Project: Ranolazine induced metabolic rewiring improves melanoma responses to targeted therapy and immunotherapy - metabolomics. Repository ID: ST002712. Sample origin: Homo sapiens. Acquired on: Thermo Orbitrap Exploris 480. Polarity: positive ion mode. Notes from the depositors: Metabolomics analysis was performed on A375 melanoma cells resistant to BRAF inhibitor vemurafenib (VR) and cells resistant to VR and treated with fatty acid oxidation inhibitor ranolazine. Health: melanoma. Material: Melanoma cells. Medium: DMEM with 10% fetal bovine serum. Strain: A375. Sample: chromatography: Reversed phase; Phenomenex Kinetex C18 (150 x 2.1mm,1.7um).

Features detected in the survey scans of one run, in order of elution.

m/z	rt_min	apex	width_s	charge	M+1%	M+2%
491.337	3.56	1.1e5	2	1	34	-
68.930	3.56	1.0e5	2	-	-	-
727.453	3.56	9.5e4	2	-	-	-
175.098	3.56	8.7e4	3	-	-	-
654.437	3.56	7.8e4	2	-	-	-
200.093	3.56	6.9e4	2	-	-	-
68.379	3.56	5.0e4	2	-	-	-
75.158	3.56	4.9e4	2	-	-	-
110.071	3.56	3.6e5	2	-	-	-
179.093	3.56	3.3e5	7	-	-	-
161.082	3.56	1.8e5	6	-	-	-
202.109	3.56	1.3e5	4	-	-	-
101.035	3.56	1.2e5	3	-	-	-
160.074	3.56	1.1e5	2	-	-	-
114.103	3.56	8.8e4	2	-	-	-
119.086	3.56	8.4e4	5	-	-	-
162.090	3.56	5.5e4	6	-	-	-
597.379	3.56	5.3e4	2	1	38	-
227.408	3.56	9.1e4	5	-	-	-
96.068	3.58	2.7e5	2	-	-	-
131.082	3.58	1.2e5	3	-	-	-
138.066	3.58	1.2e5	3	-	-	-
129.066	3.58	9.0e4	3	-	-	-
137.082	3.58	8.8e4	1	-	-	-
86.079	3.58	7.6e4	3	-	-	-
149.095	3.58	7.2e4	5	-	-	-
955.591	3.58	6.2e4	2	1	56	-
832.584	3.59	1.2e5	5	1	56	-
752.521	3.59	1.0e5	12	1	55	-
115.050	3.59	8.7e4	2	-	-	-
665.533	3.59	6.5e4	5	1	48	-
808.583	3.60	5.8e5	11	1	46	-
126.103	3.60	4.5e5	2	-	-	-
756.552	3.60	3.0e5	6	1	40	-
176.106	3.60	1.8e5	10	-	-	-
794.568	3.60	1.5e5	12	-	-	-
177.113	3.60	1.1e5	9	-	-	-
796.582	3.60	8.6e4	10	1	42	-
175.098	3.60	8.5e4	2	-	-	-
794.606	3.60	7.6e4	7	1	71	-
798.541	3.60	6.9e4	11	1	47	-
86.952	3.60	6.3e4	9	-	-	-
858.599	3.60	6.3e4	2	1	38	-
778.537	3.60	6.2e4	11	-	-	-
816.588	3.60	5.6e4	9	1	61	-
726.505	3.60	6.2e4	9	-	-	-
766.572	3.60	6.2e4	6	1	37	-
227.410	3.60	7.2e4	6	-	-	-
740.557	3.61	5.1e4	5	-	-	-
175.098	3.62	9.4e4	4	-	-	-
578.439	3.63	1.1e5	4	-	-	-
532.470	3.63	5.0e4	5	-	-	-
537.166	3.64	2.0e5	6	-	-	-
640.195	3.64	1.1e5	3	1	43	27
87.092	3.64	7.3e5	2	-	-	-
128.118	3.64	6.0e5	2	-	-	-
111.092	3.64	4.2e5	3	-	-	-
110.071	3.64	3.8e5	3	-	-	-
70.065	3.64	1.4e5	2	-	-	-
114.103	3.64	1.1e5	2	-	-	-
131.082	3.64	1.1e5	3	-	-	-
84.064	3.64	8.1e4	2	-	-	-
136.087	3.65	2.4e5	2	-	-	-
277.128	3.65	1.7e5	26	-	-	-
96.068	3.65	1.5e5	3	-	-	-
538.162	3.65	1.3e5	6	-	-	-
135.079	3.65	1.1e5	2	-	-	-
100.063	3.65	8.0e4	2	-	-	-
101.107	3.65	7.4e4	2	-	-	-
134.071	3.65	4.7e4	2	-	-	-
140.082	3.66	6.5e5	2	-	-	-
536.166	3.66	5.3e5	6	-	-	-
123.079	3.66	4.9e5	3	-	-	-
781.188	3.66	3.6e5	4	1	68	39
95.061	3.66	3.1e5	2	-	-	-
96.056	3.66	8.8e4	2	-	-	-
121.064	3.66	7.4e4	3	-	-	-
86.249	3.66	6.4e4	3	-	-	-
76.039	3.66	5.6e4	4	-	-	-
741.196	3.66	5.2e4	3	1	63	40
165.077	3.66	5.7e4	4	-	-	-
110.522	3.67	4.7e4	3	-	-	-
203.091	3.68	4.9e4	14	-	-	-
140.082	3.70	9.8e5	2	1	6	-
87.092	3.70	7.5e5	1	1	4	-
100.063	3.70	1.4e5	1	-	-	-
100.039	3.70	1.1e5	2	-	-	-
121.064	3.70	1.1e5	2	-	-	-
149.095	3.70	7.4e4	2	-	-	-
123.079	3.70	9.1e5	2	-	-	-
128.118	3.70	6.2e5	3	-	-	-
95.061	3.70	4.0e5	2	-	-	-
98.071	3.70	2.7e5	2	-	-	-
96.068	3.70	2.1e5	2	-	-	-
82.053	3.70	1.5e5	2	-	-	-
101.035	3.70	1.4e5	2	-	-	-
108.068	3.70	9.6e4	2	-	-	-
72.044	3.70	8.7e4	2	-	-	-
68.049	3.70	8.0e4	2	-	-	-
114.103	3.71	1.3e5	2	-	-	-
